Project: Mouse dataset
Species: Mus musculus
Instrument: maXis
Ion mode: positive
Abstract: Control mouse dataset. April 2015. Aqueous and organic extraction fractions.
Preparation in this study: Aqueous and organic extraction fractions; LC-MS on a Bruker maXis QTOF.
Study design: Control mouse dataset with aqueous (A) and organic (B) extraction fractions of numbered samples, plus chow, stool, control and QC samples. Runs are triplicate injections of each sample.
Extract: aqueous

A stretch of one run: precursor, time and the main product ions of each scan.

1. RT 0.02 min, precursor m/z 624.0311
393.9694=0.03 / 413.9754=0.02 / 455.9862=0.02 / 475.9917=0.03 / 477.9890=0.04 / 540.0058=0.12 / 558.0159=0.04 / 622.0286=1.00 / 624.0326=0.03

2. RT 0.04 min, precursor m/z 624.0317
393.9702=0.03 / 415.9714=0.02 / 455.9856=0.03 / 475.9936=0.03 / 477.9887=0.05 / 540.0052=0.13 / 541.0064=0.02 / 558.0151=0.05 / 622.0283=1.00 / 624.0309=0.03

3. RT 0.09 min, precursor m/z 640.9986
186.9661=0.27 / 246.9710=0.35 / 259.9609=0.26 / 290.9247=0.27 / 311.1781=0.29 / 313.2107=0.27 / 329.9911=0.27 / 334.9627=0.28 / 358.3786=0.29 / 365.8203=0.28 / 387.2321=0.30 / 413.1109=0.27 / 418.8831=0.29 / 435.0025=0.36 / 435.9037=0.32 / 476.4674=0.26 / 487.1922=0.29 / 487.8953=0.31 / 497.1662=0.37 / 513.1797=0.26 / 523.6836=0.28 / 541.9935=0.26 / 557.1390=0.34 / 582.0184=0.39 / 602.0172=1.00 / 608.8761=0.36 / 622.0219=0.27 / 637.9655=0.29

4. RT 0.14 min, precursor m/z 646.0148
123.1130=0.09 / 177.9873=0.10 / 274.9840=0.11 / 281.9048=0.11 / 337.1955=0.12 / 365.1886=0.09 / 369.9811=0.10 / 374.3850=0.10 / 397.1681=0.10 / 403.7994=0.09 / 418.9400=0.09 / 419.9468=0.11 / 433.4845=0.09 / 441.1800=0.11 / 453.9498=0.09 / 455.2780=0.13 / 482.8747=0.09 / 485.8838=0.11 / 494.8700=0.09 / 521.9724=0.13 / 570.0799=0.10 / 579.1777=0.10 / 602.0266=0.10 / 612.1510=0.10 / 622.0316=0.11 / 628.5881=0.11 / 644.0087=1.00 / 646.0203=0.19

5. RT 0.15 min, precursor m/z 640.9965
214.9389=0.56 / 248.0041=0.75 / 264.9195=0.50 / 292.9001=0.49 / 311.9333=0.47 / 318.9603=0.56 / 322.8428=0.54 / 332.9404=0.50 / 352.8951=0.68 / 372.8731=0.47 / 386.3434=0.58 / 416.3979=0.47 / 424.8551=0.47 / 426.4565=0.56 / 439.1965=0.56 / 444.7403=0.56 / 448.3824=0.53 / 457.3654=0.48 / 460.8922=0.52 / 466.0594=0.47 / 474.9739=0.51 / 490.2719=0.50 / 492.2966=0.61 / 582.0231=0.80 / 602.0238=1.00 / 622.0511=0.65 / 637.9609=0.53 / 640.9924=0.55

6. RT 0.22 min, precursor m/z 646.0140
106.9659=0.08 / 126.0586=0.09 / 215.1053=0.07 / 223.0348=0.08 / 330.0922=0.10 / 341.2275=0.07 / 351.1028=0.07 / 382.4103=0.07 / 383.3138=0.07 / 395.3615=0.07 / 401.0047=0.10 / 434.5251=0.07 / 438.9046=0.10 / 468.0077=0.08 / 499.3739=0.07 / 520.0190=0.07 / 533.7648=0.08 / 544.8060=0.07 / 544.9640=0.07 / 555.6224=0.07 / 556.1479=0.07 / 558.0175=0.07 / 587.7056=0.07 / 596.8793=0.11 / 600.9803=0.07 / 601.9517=0.08 / 622.0243=0.11 / 644.0064=1.00

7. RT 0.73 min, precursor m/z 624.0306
351.9600=0.02 / 393.9698=0.03 / 415.9701=0.02 / 455.9876=0.03 / 475.9928=0.03 / 477.9890=0.05 / 540.0056=0.14 / 558.0159=0.05 / 622.0287=1.00 / 624.0333=0.03

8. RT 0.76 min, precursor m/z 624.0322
331.9539=0.02 / 393.9707=0.04 / 413.9766=0.03 / 455.9848=0.03 / 475.9915=0.03 / 477.9875=0.04 / 540.0044=0.13 / 558.0164=0.04 / 622.0285=1.00 / 624.0328=0.03

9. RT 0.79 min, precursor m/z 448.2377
110.0695=0.19 / 126.0184=0.13 / 129.1015=0.44 / 147.1187=0.15 / 150.0552=0.16 / 157.0949=0.57 / 158.0820=0.13 / 159.1119=1.00 / 160.1129=0.18 / 173.1273=0.29 / 179.0457=0.13 / 184.0625=0.20 / 187.1038=0.36 / 187.1370=0.15 / 188.1015=0.18 / 212.9828=0.16 / 215.1414=0.17 / 226.1181=0.92 / 227.1132=0.21 / 233.0910=0.14 / 244.1259=0.23 / 268.1233=0.21 / 298.1469=0.18 / 325.1838=0.36 / 335.1267=0.14 / 416.2205=0.17 / 440.2652=0.13 / 441.7531=0.14

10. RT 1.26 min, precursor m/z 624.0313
393.9694=0.03 / 413.9767=0.03 / 415.9727=0.02 / 455.9849=0.03 / 475.9913=0.03 / 477.9880=0.05 / 540.0052=0.14 / 558.0155=0.05 / 622.0281=1.00 / 624.0320=0.03

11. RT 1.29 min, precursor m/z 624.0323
393.9719=0.03 / 413.9742=0.03 / 455.9857=0.03 / 475.9903=0.03 / 477.9880=0.05 / 540.0059=0.12 / 541.0090=0.02 / 558.0162=0.04 / 622.0283=1.00 / 624.0306=0.02

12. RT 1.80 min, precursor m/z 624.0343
393.9694=0.03 / 413.9755=0.02 / 455.9857=0.03 / 475.9927=0.03 / 477.9880=0.05 / 540.0046=0.13 / 558.0145=0.04 / 622.0278=1.00 / 624.0329=0.02

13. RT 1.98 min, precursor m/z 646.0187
129.1001=0.11 / 202.0886=0.11 / 215.1258=0.11 / 216.0960=0.11 / 262.1185=0.10 / 296.9675=0.12 / 298.1382=0.11 / 336.0709=0.11 / 435.6669=0.11 / 438.9965=0.12 / 443.0632=0.11 / 448.7367=0.11 / 452.1327=0.12 / 456.2466=0.15 / 462.4831=0.12 / 464.7243=0.10 / 483.7323=0.13 / 494.1487=0.10 / 501.4265=0.15 / 509.4399=0.11 / 531.3170=0.12 / 540.1107=0.12 / 552.2595=0.12 / 606.9575=0.12 / 615.2869=0.10 / 618.2128=0.13 / 622.0302=0.20 / 644.0093=1.00

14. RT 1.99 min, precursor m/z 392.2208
124.0384=0.21 / 125.0376=0.22 / 130.0855=0.18 / 142.0582=0.27 / 147.1113=0.39 / 165.0100=0.17 / 166.0853=0.23 / 167.0476=0.29 / 171.1076=0.14 / 181.0968=0.25 / 183.1082=0.20 / 191.9638=0.18 / 195.0400=0.35 / 201.1023=0.21 / 229.0898=0.15 / 238.1155=0.28 / 242.1096=0.15 / 244.1649=1.00 / 245.1621=0.28 / 278.1721=0.14 / 283.1416=0.18 / 301.1898=0.17 / 308.9807=0.14 / 309.1526=0.16 / 311.1662=0.15 / 341.0621=0.16 / 349.1403=0.18 / 355.2000=0.46

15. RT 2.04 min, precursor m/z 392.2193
110.0674=0.22 / 129.1012=0.34 / 141.1006=0.27 / 142.0588=0.41 / 146.8942=0.17 / 147.1119=0.34 / 148.1173=0.23 / 167.0442=0.26 / 181.0972=0.24 / 184.0723=0.41 / 193.1336=0.16 / 195.0368=0.26 / 199.1052=0.18 / 211.1015=0.18 / 229.0898=0.26 / 235.1189=0.25 / 238.1156=0.32 / 243.0846=0.22 / 244.1628=1.00 / 245.1687=0.17 / 264.0519=0.17 / 301.1817=0.19 / 308.1197=0.19 / 323.0323=0.17 / 327.1526=0.21 / 355.1903=0.19 / 361.2098=0.18 / 363.1794=0.17

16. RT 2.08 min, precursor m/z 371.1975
110.0670=0.54 / 112.0747=0.15 / 113.0735=0.16 / 124.0373=0.20 / 129.0616=0.14 / 130.0810=0.14 / 135.9592=0.18 / 147.0390=0.13 / 147.1210=0.29 / 156.0756=1.00 / 158.0922=0.22 / 169.0482=0.13 / 187.1411=0.19 / 197.1174=0.17 / 199.0698=0.16 / 199.1121=0.14 / 201.1277=0.14 / 223.0735=0.16 / 244.1566=0.18 / 247.0210=0.14 / 255.1617=0.14 / 285.9862=0.13 / 286.9866=0.15 / 291.6786=0.14 / 311.1534=0.15 / 317.9854=0.22 / 319.9919=0.14 / 331.9486=0.29

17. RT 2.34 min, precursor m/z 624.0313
393.9703=0.03 / 455.9850=0.02 / 475.9926=0.03 / 477.9886=0.05 / 540.0039=0.12 / 558.0140=0.05 / 622.0283=1.00 / 624.0342=0.02

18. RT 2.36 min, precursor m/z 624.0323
393.9695=0.03 / 413.9743=0.02 / 455.9858=0.03 / 475.9920=0.03 / 477.9870=0.04 / 540.0045=0.12 / 541.0076=0.02 / 558.0163=0.05 / 622.0289=1.00 / 624.0293=0.02

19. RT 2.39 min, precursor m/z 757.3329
147.1185=0.14 / 166.0849=0.18 / 213.0864=0.18 / 214.0824=0.14 / 226.1187=0.15 / 244.0887=0.44 / 253.1101=0.18 / 262.0992=0.15 / 273.1078=0.15 / 283.1033=0.15 / 286.1433=0.19 / 314.1201=0.16 / 331.1217=0.27 / 340.1440=0.19 / 347.1412=0.15 / 370.1390=0.27 / 388.1364=0.18 / 390.1852=0.16 / 400.1792=0.18 / 418.1884=0.16 / 469.2047=0.29 / 487.2201=0.22 / 496.2066=0.17 / 556.2327=0.18 / 574.2425=0.20 / 601.2309=0.27 / 622.0226=0.31 / 757.3266=1.00

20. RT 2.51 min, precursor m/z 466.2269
130.0607=0.15 / 133.0615=0.14 / 136.0775=0.15 / 137.0824=0.14 / 146.9956=0.12 / 156.1014=0.13 / 173.0905=0.31 / 175.1181=0.20 / 197.0993=0.13 / 212.0978=0.17 / 230.8569=0.13 / 235.1068=0.13 / 239.1460=0.14 / 251.1160=0.20 / 257.1289=0.14 / 272.1762=0.15 / 278.1079=0.13 / 296.1174=0.23 / 300.1002=0.13 / 306.0213=0.14 / 318.2144=0.15 / 331.3591=0.13 / 339.2160=0.14 / 349.1799=0.25 / 362.1989=0.18 / 395.1910=1.00 / 396.2030=0.16 / 466.2213=0.50

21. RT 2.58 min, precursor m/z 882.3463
102.0528=0.14 / 175.0947=0.15 / 197.0561=0.14 / 199.1096=0.23 / 207.1103=0.20 / 227.1037=0.20 / 285.1187=0.14 / 301.1528=0.21 / 315.1404=0.15 / 341.1689=0.18 / 354.1790=0.16 / 361.1502=0.14 / 371.1511=0.21 / 380.1451=0.14 / 456.2216=0.14 / 476.2011=1.00 / 477.1981=0.20 / 532.0148=0.17 / 555.2055=0.15 / 601.8057=0.14 / 621.6571=0.15 / 631.5161=0.15 / 648.2452=0.18 / 650.1262=0.19 / 742.2286=0.15 / 744.1601=0.16 / 864.3215=0.17 / 882.3423=0.58

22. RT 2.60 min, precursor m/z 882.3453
199.1069=0.13 / 207.1094=0.20 / 227.1029=0.15 / 235.1025=0.19 / 284.1221=0.18 / 292.1313=0.15 / 371.1559=0.20 / 389.1363=0.10 / 408.1557=0.12 / 440.1693=0.10 / 456.1755=0.12 / 458.1883=0.17 / 476.1990=1.00 / 477.2018=0.25 / 543.2272=0.11 / 544.2161=0.12 / 633.2560=0.31 / 634.2370=0.14 / 648.2407=0.13 / 649.2497=0.11 / 690.2673=0.12 / 691.2776=0.12 / 777.3098=0.17 / 778.3016=0.15 / 788.8695=0.10 / 864.2684=0.11 / 864.3418=0.12 / 882.3444=0.87

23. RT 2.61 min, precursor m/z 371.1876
99.0593=0.13 / 103.0553=0.18 / 110.0701=0.21 / 120.0795=1.00 / 129.1018=0.29 / 130.0874=0.17 / 131.0955=0.13 / 136.0742=0.22 / 143.1215=0.17 / 147.1100=0.20 / 152.0305=0.14 / 153.0851=0.13 / 155.0712=0.21 / 156.0747=0.32 / 161.1319=0.17 / 173.0872=0.18 / 178.1308=0.19 / 201.1187=0.24 / 203.1142=0.13 / 209.1033=0.22 / 210.0997=0.20 / 230.0970=0.14 / 253.0761=0.18 / 254.9285=0.15 / 257.1003=0.14 / 278.0938=0.15 / 327.1341=0.20 / 368.2416=0.14

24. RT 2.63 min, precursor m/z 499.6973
135.0663=0.18 / 136.0754=0.71 / 140.0779=0.18 / 146.0601=0.24 / 153.1024=0.26 / 159.0734=0.20 / 175.1161=0.54 / 191.0781=0.39 / 199.0663=0.22 / 216.0994=0.23 / 219.0818=0.21 / 228.1406=0.20 / 243.1310=0.18 / 244.1700=0.18 / 251.1018=1.00 / 252.1035=0.21 / 255.1451=0.40 / 267.1077=0.30 / 279.0919=0.23 / 298.1398=0.22 / 330.0511=0.18 / 342.1861=0.17 / 343.1534=0.17 / 359.2064=0.25 / 449.1504=0.23 / 466.2733=0.22 / 490.2420=0.33 / 493.1764=0.18

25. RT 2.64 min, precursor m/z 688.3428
96.9923=0.18 / 102.0549=0.16 / 129.1016=0.29 / 149.0102=0.17 / 164.0835=0.14 / 218.1497=0.16 / 227.0957=0.14 / 229.0798=0.19 / 230.9902=0.14 / 240.0850=0.14 / 245.0755=0.22 / 358.1223=0.40 / 359.0235=0.14 / 442.1508=0.15 / 460.2798=0.16 / 471.2067=0.16 / 484.1837=0.22 / 514.6510=0.15 / 527.1465=0.14 / 540.0214=0.15 / 543.7203=0.19 / 584.2377=0.16 / 591.2531=0.15 / 610.9705=0.14 / 622.0275=0.17 / 624.0392=0.16 / 650.4808=0.16 / 688.3474=1.00

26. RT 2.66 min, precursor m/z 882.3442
199.1068=0.06 / 207.1126=0.13 / 213.0869=0.07 / 227.1023=0.26 / 235.1077=0.08 / 284.1233=0.14 / 292.1304=0.06 / 371.1546=0.21 / 372.1528=0.09 / 399.1582=0.12 / 407.1559=0.15 / 456.1689=0.08 / 458.1858=0.16 / 476.1964=1.00 / 477.2009=0.23 / 486.1950=0.06 / 504.1970=0.08 / 543.2079=0.09 / 591.2254=0.07 / 615.2300=0.08 / 633.2491=0.18 / 634.2577=0.06 / 648.2416=0.11 / 672.2698=0.06 / 690.2643=0.12 / 777.3053=0.14 / 778.3019=0.09 / 882.3434=0.84

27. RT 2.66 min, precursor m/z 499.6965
110.0691=0.32 / 120.0780=0.28 / 129.1013=0.22 / 135.0650=0.22 / 136.0748=1.00 / 147.0455=0.24 / 158.0922=0.27 / 159.1113=0.24 / 160.0722=0.33 / 171.1091=0.26 / 175.1174=0.28 / 185.0967=0.27 / 203.0686=0.24 / 206.0786=0.36 / 219.0782=0.40 / 231.0529=0.22 / 233.0886=0.24 / 234.0821=0.21 / 249.1384=0.23 / 251.0994=0.82 / 252.1091=0.28 / 255.1419=0.53 / 268.0941=0.28 / 272.1706=0.33 / 279.1064=0.21 / 286.1716=0.23 / 352.1619=0.22 / 354.0667=0.23

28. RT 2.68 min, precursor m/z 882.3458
199.1048=0.11 / 207.1105=0.22 / 227.1011=0.29 / 235.1063=0.13 / 284.1238=0.12 / 301.1484=0.09 / 320.1206=0.08 / 361.1505=0.08 / 371.1534=0.11 / 372.1621=0.07 / 399.1478=0.12 / 407.1535=0.13 / 408.1519=0.07 / 456.1646=0.08 / 458.1839=0.16 / 476.1963=1.00 / 477.1982=0.27 / 504.2059=0.07 / 543.2077=0.09 / 591.2275=0.09 / 633.2460=0.12 / 634.2452=0.09 / 648.2480=0.14 / 690.2723=0.10 / 777.2990=0.16 / 864.3255=0.08 / 865.3409=0.10 / 882.3433=0.82

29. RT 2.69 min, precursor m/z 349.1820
110.0705=0.16 / 121.0636=0.08 / 129.0933=0.08 / 130.0956=0.08 / 133.0510=0.08 / 136.0585=0.13 / 139.0914=0.08 / 140.0779=0.12 / 155.1122=0.08 / 158.0870=0.11 / 171.0753=0.08 / 173.1239=0.12 / 186.1262=0.08 / 188.2173=0.08 / 191.0594=0.07 / 197.0616=0.10 / 202.1109=0.08 / 204.1264=0.08 / 208.0774=0.08 / 222.1412=0.08 / 243.0738=0.11 / 249.1182=0.08 / 255.1350=0.09 / 290.9009=0.08 / 295.6863=0.08 / 321.1252=0.09 / 347.1071=0.09 / 349.1812=1.00

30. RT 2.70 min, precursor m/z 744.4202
126.0901=0.84 / 155.0788=0.23 / 197.1239=0.53 / 214.1550=0.27 / 215.1573=0.23 / 242.1471=0.59 / 272.1597=0.32 / 296.1619=0.39 / 313.1854=0.74 / 325.1895=0.31 / 331.2004=0.43 / 343.1960=0.35 / 378.2061=0.27 / 379.1979=0.45 / 396.2195=0.35 / 397.2061=0.29 / 413.2428=0.31 / 414.2303=1.00 / 432.2435=0.27 / 549.3115=0.28 / 566.3203=0.38 / 584.3403=0.27 / 637.3726=0.27 / 655.3729=0.31 / 708.3776=0.26 / 726.4121=0.43 / 727.4094=0.38 / 744.4204=0.79

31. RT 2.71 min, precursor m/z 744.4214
126.0900=0.95 / 143.1149=0.51 / 214.1543=0.57 / 242.1489=0.61 / 272.1598=0.66 / 296.1594=0.45 / 313.1881=0.64 / 325.1852=0.39 / 331.1936=0.48 / 343.1961=0.54 / 344.1893=0.26 / 378.2113=0.26 / 379.1951=0.36 / 380.2101=0.22 / 396.2254=0.46 / 397.2173=0.24 / 414.2318=0.65 / 432.2418=0.35 / 566.3267=0.27 / 567.3143=0.36 / 568.3247=0.32 / 584.3378=0.44 / 637.3691=0.26 / 638.3591=0.34 / 655.3830=0.29 / 726.4150=0.44 / 727.4009=0.47 / 744.4222=1.00

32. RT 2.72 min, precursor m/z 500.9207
120.0818=0.19 / 130.0551=0.16 / 132.0825=0.19 / 136.0762=0.41 / 142.0858=0.19 / 143.1161=0.23 / 159.1116=1.00 / 169.0966=0.19 / 171.0753=0.23 / 175.1163=0.17 / 181.0949=0.26 / 185.1283=0.19 / 188.0698=0.18 / 191.1075=0.25 / 201.1278=0.18 / 215.1374=0.16 / 233.1028=0.16 / 241.0806=0.19 / 251.1004=0.25 / 252.1392=0.18 / 268.1383=0.34 / 270.1584=0.17 / 285.1605=0.26 / 322.0459=0.16 / 452.1411=0.17 / 486.2450=0.21 / 489.2457=0.19 / 498.1799=0.20

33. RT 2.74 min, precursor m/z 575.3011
116.0683=0.12 / 130.0845=0.16 / 147.1132=0.16 / 157.0586=0.14 / 173.1256=0.12 / 185.1628=1.00 / 186.1687=0.18 / 187.1056=0.16 / 189.0868=0.25 / 190.0857=0.12 / 199.0699=0.12 / 213.1599=0.38 / 214.1609=0.13 / 217.0809=0.43 / 234.1407=0.23 / 235.1498=0.13 / 272.0883=0.16 / 290.0989=0.35 / 302.1323=0.21 / 304.1120=0.13 / 305.1132=0.13 / 333.2139=0.33 / 389.1664=0.21 / 401.1241=0.15 / 488.1599=0.22 / 500.1931=0.14 / 506.1697=0.21 / 560.2239=0.12

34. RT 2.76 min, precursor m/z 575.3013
120.0802=0.09 / 129.1039=0.18 / 130.0887=0.10 / 147.1119=0.12 / 173.1316=0.10 / 175.0687=0.15 / 185.1641=1.00 / 186.0882=0.09 / 186.1682=0.17 / 187.1068=0.11 / 189.0867=0.44 / 199.0704=0.21 / 203.0643=0.11 / 213.1594=0.36 / 217.0792=0.22 / 234.1460=0.42 / 235.1463=0.14 / 290.0974=0.31 / 302.1345=0.12 / 304.1093=0.13 / 316.1524=0.10 / 333.2142=0.29 / 361.1648=0.10 / 371.1532=0.10 / 373.1316=0.11 / 488.1595=0.17 / 506.1732=0.32 / 569.2015=0.09

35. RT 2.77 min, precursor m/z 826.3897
169.0958=0.25 / 187.1075=0.33 / 212.1400=0.12 / 240.1333=0.47 / 241.0807=0.13 / 241.1367=0.07 / 258.1443=0.15 / 259.0893=0.19 / 311.1727=0.08 / 312.1200=0.08 / 312.1682=0.10 / 330.1288=1.00 / 331.1305=0.20 / 339.1647=0.06 / 365.1431=0.06 / 401.1651=0.92 / 402.1663=0.21 / 403.1629=0.06 / 426.2335=0.34 / 427.2335=0.17 / 443.1848=0.06 / 498.2096=0.07 / 499.2251=0.09 / 569.2528=0.20 / 570.2568=0.08 / 640.2930=0.28 / 641.2968=0.07 / 826.3937=0.05

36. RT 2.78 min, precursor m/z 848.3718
126.0542=0.05 / 169.0665=0.04 / 186.0963=0.04 / 243.0583=0.04 / 307.8554=0.04 / 339.0364=0.04 / 369.1166=0.05 / 398.1327=0.04 / 427.2339=0.06 / 444.1781=0.04 / 477.6629=0.04 / 567.2786=0.05 / 575.0042=0.05 / 590.2834=0.10 / 591.2849=0.13 / 621.3444=0.04 / 634.2693=0.04 / 676.3465=0.04 / 691.8218=0.04 / 706.6625=0.04 / 760.1139=0.04 / 777.3427=0.09 / 778.3519=0.04 / 779.3265=0.06 / 800.5671=0.04 / 830.3577=0.06 / 840.9319=0.04 / 848.3729=1.00

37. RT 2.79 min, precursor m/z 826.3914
102.0550=0.11 / 141.0999=0.11 / 169.0959=0.23 / 187.1067=0.36 / 203.0532=0.06 / 212.1381=0.10 / 240.1335=0.51 / 241.0790=0.16 / 241.1382=0.08 / 258.1445=0.10 / 259.0894=0.24 / 302.1331=0.08 / 311.1686=0.09 / 330.1285=1.00 / 331.1281=0.11 / 332.1275=0.06 / 383.1617=0.07 / 401.1653=0.91 / 402.1664=0.21 / 426.2312=0.32 / 427.2302=0.17 / 428.2375=0.09 / 497.2755=0.07 / 498.2193=0.07 / 569.2596=0.13 / 570.2508=0.08 / 640.2938=0.18 / 641.2961=0.06

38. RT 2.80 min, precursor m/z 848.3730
189.0811=0.03 / 195.1080=0.04 / 260.1118=0.03 / 311.1816=0.03 / 371.1880=0.03 / 426.2224=0.03 / 448.2231=0.05 / 451.6504=0.06 / 519.2376=0.04 / 539.7870=0.03 / 563.2816=0.04 / 569.9423=0.03 / 584.0544=0.03 / 588.1383=0.03 / 590.2858=0.08 / 606.5751=0.03 / 609.7703=0.04 / 645.2433=0.03 / 647.3734=0.04 / 710.7685=0.03 / 727.3066=0.03 / 741.3231=0.03 / 759.2938=0.05 / 777.3231=0.05 / 778.3486=0.04 / 823.3755=0.03 / 846.3307=0.04 / 848.3709=1.00

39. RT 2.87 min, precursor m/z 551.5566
102.0540=0.18 / 129.1019=0.51 / 130.0485=0.28 / 130.0828=0.17 / 141.1021=0.83 / 147.1105=0.13 / 169.0956=1.00 / 169.1301=0.17 / 170.0977=0.19 / 185.0905=0.18 / 195.0762=0.20 / 195.1145=0.19 / 213.0854=0.15 / 240.1337=0.90 / 241.0813=0.25 / 257.1960=0.19 / 259.0948=0.17 / 275.2041=0.22 / 298.1368=0.24 / 324.1176=0.17 / 337.1800=0.27 / 342.1288=0.24 / 361.1484=0.12 / 408.2196=0.12 / 413.1595=0.16 / 453.3206=0.15 / 479.2578=0.15 / 528.2786=0.13

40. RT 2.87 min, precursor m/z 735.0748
129.1010=0.23 / 130.0509=0.23 / 141.1014=0.25 / 169.0983=0.28 / 170.1005=0.35 / 195.0730=0.29 / 203.1028=0.26 / 213.0864=0.46 / 223.1062=0.24 / 240.1308=0.66 / 241.0836=0.25 / 259.0918=0.25 / 260.0911=0.22 / 266.1461=0.28 / 275.2089=0.20 / 314.1342=0.20 / 324.1159=0.37 / 342.1292=1.00 / 360.1420=0.23 / 408.2274=0.37 / 413.1639=0.39 / 440.2183=0.23 / 451.2714=0.19 / 479.2703=0.40 / 527.1644=0.19 / 591.6795=0.32 / 644.0121=0.38 / 732.3914=0.35

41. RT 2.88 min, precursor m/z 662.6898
130.0500=0.27 / 141.1010=0.23 / 169.0941=0.85 / 172.0721=0.38 / 173.1237=0.28 / 199.0683=0.23 / 212.1354=0.24 / 234.1060=0.26 / 240.1311=0.65 / 241.0809=0.79 / 242.0912=0.25 / 259.0903=1.00 / 260.0893=0.30 / 285.1540=0.26 / 311.1698=0.51 / 317.1131=0.22 / 330.1295=0.87 / 331.1314=0.27 / 337.1891=0.23 / 395.1802=0.24 / 408.2189=0.23 / 415.1836=0.28 / 419.1344=0.24 / 477.2453=0.26 / 497.2795=0.22 / 519.3114=0.22 / 608.2758=0.25 / 622.0440=0.37

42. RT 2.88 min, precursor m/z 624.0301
393.9698=0.03 / 455.9864=0.03 / 475.9930=0.03 / 477.9867=0.04 / 540.0051=0.12 / 558.0145=0.05 / 622.0283=1.00 / 624.0316=0.02

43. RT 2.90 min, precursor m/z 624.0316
393.9698=0.03 / 455.9861=0.03 / 475.9925=0.03 / 477.9876=0.05 / 540.0065=0.14 / 558.0152=0.06 / 622.0284=1.00 / 624.0288=0.03

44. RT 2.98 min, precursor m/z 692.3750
102.0556=0.25 / 129.0999=0.51 / 130.0830=0.19 / 141.1016=0.51 / 169.0958=1.00 / 199.0731=0.29 / 212.1385=0.22 / 213.0834=0.36 / 222.1194=0.24 / 240.1327=0.81 / 241.0806=0.32 / 241.1347=0.26 / 259.0894=0.32 / 275.2050=0.26 / 311.1701=0.19 / 316.1110=0.21 / 337.1843=0.21 / 342.1271=1.00 / 343.1332=0.30 / 360.1406=0.39 / 408.2269=0.33 / 413.1676=0.53 / 451.2766=0.21 / 471.3339=0.29 / 499.2926=0.26 / 527.2902=0.25 / 548.9882=0.23 / 583.3409=0.29

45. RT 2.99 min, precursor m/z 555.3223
102.0528=0.25 / 110.0697=0.20 / 120.0819=0.39 / 143.1186=0.37 / 147.1115=0.24 / 159.1136=0.29 / 169.1294=0.19 / 175.1191=0.25 / 187.1013=0.23 / 205.0937=0.32 / 220.0832=0.17 / 226.1276=0.21 / 229.1234=0.17 / 230.1124=0.21 / 255.1472=0.19 / 256.1594=0.51 / 277.1222=0.18 / 284.1595=0.20 / 327.1052=0.23 / 388.6630=0.19 / 411.1796=0.21 / 423.2243=0.21 / 432.6853=0.19 / 435.2158=0.17 / 469.2326=0.16 / 471.7613=0.20 / 543.2281=0.16 / 555.3214=1.00

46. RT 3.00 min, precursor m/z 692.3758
112.0369=0.10 / 129.1015=0.19 / 141.1014=0.34 / 169.0959=0.70 / 170.0991=0.12 / 195.0765=0.10 / 212.1357=0.11 / 213.0860=0.34 / 240.1340=0.60 / 241.0806=0.22 / 241.1353=0.10 / 259.0938=0.19 / 298.1401=0.12 / 311.1672=0.19 / 324.1207=0.13 / 337.1887=0.10 / 342.1277=1.00 / 343.1302=0.18 / 360.1382=0.25 / 380.2260=0.10 / 408.2216=0.24 / 413.1670=0.29 / 426.2372=0.14 / 431.1778=0.11 / 451.2638=0.12 / 471.3279=0.17 / 479.2590=0.19 / 499.3035=0.13

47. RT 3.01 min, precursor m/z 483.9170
102.0542=0.63 / 129.1012=0.86 / 130.0488=0.23 / 147.1125=0.24 / 157.0599=0.51 / 157.1368=0.25 / 171.1122=0.33 / 175.0707=0.33 / 186.1238=0.28 / 187.1066=0.31 / 199.0741=0.31 / 215.0984=0.22 / 216.1337=0.34 / 217.1153=0.26 / 234.1430=1.00 / 266.1137=0.26 / 272.0893=0.56 / 283.1375=0.33 / 284.1168=0.31 / 290.0971=0.41 / 302.1310=0.29 / 303.1249=0.25 / 333.2137=0.28 / 370.1716=0.33 / 388.1826=0.28 / 389.1605=0.29 / 414.2327=0.51 / 415.2300=0.35

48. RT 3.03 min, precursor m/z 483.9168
102.0546=0.53 / 110.0700=0.28 / 129.1010=0.68 / 130.0517=0.23 / 130.1021=0.27 / 147.1118=0.35 / 157.0618=0.46 / 159.0912=0.28 / 186.1212=0.25 / 187.1066=0.57 / 196.1039=0.32 / 199.1101=0.23 / 203.0676=0.57 / 208.1047=0.23 / 215.0988=0.24 / 216.1333=0.31 / 234.1441=0.75 / 235.1453=0.23 / 266.1079=0.29 / 272.0862=0.64 / 283.1405=0.39 / 301.1467=0.29 / 325.1488=0.23 / 333.2094=0.37 / 361.1704=0.24 / 388.1804=0.33 / 396.2214=0.23 / 414.2321=1.00

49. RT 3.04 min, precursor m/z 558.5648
115.0840=0.27 / 129.1024=0.63 / 130.0476=0.35 / 130.0936=0.24 / 136.0715=0.31 / 141.1027=0.76 / 155.0844=0.26 / 169.0955=1.00 / 169.1306=0.31 / 185.0928=0.32 / 199.0723=0.43 / 212.1316=0.30 / 213.0897=0.27 / 240.1314=0.34 / 241.0799=0.34 / 241.1318=0.25 / 255.1439=0.35 / 284.1292=0.40 / 326.1689=0.31 / 337.1803=0.33 / 342.1312=0.36 / 392.1630=0.33 / 403.2952=0.24 / 408.0903=0.24 / 413.1621=0.32 / 436.2240=0.25 / 452.2043=0.29 / 479.2633=0.28

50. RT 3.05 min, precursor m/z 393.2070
110.0714=0.12 / 120.0815=0.09 / 129.1045=0.13 / 130.0448=0.05 / 130.1016=0.06 / 131.0833=0.06 / 132.0772=0.05 / 136.0737=0.12 / 155.0818=0.06 / 156.0755=0.05 / 166.0856=0.08 / 167.0721=0.05 / 171.1116=0.06 / 175.1176=0.05 / 183.1469=0.07 / 185.0916=0.05 / 197.1077=0.05 / 197.1298=0.06 / 209.1087=0.05 / 240.1296=0.05 / 248.0671=0.05 / 254.1397=0.05 / 255.1446=0.07 / 258.1504=0.06 / 264.1316=0.05 / 293.1797=0.08 / 380.1684=0.05 / 393.2083=1.00

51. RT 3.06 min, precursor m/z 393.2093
102.0558=0.06 / 110.0708=0.15 / 129.1010=0.21 / 136.0757=0.14 / 156.0740=0.13 / 156.1263=0.05 / 157.0588=0.07 / 157.1315=0.08 / 159.0720=0.06 / 172.0712=0.07 / 175.1163=0.06 / 183.1089=0.06 / 187.1404=0.07 / 201.1309=0.07 / 211.1443=0.09 / 224.1015=0.07 / 237.1274=0.05 / 255.1433=0.12 / 273.1190=0.06 / 279.1259=0.07 / 294.1722=0.06 / 309.1581=0.06 / 311.1432=0.06 / 329.1805=0.07 / 346.1349=0.08 / 357.1843=0.06 / 385.2268=0.05 / 393.2063=1.00
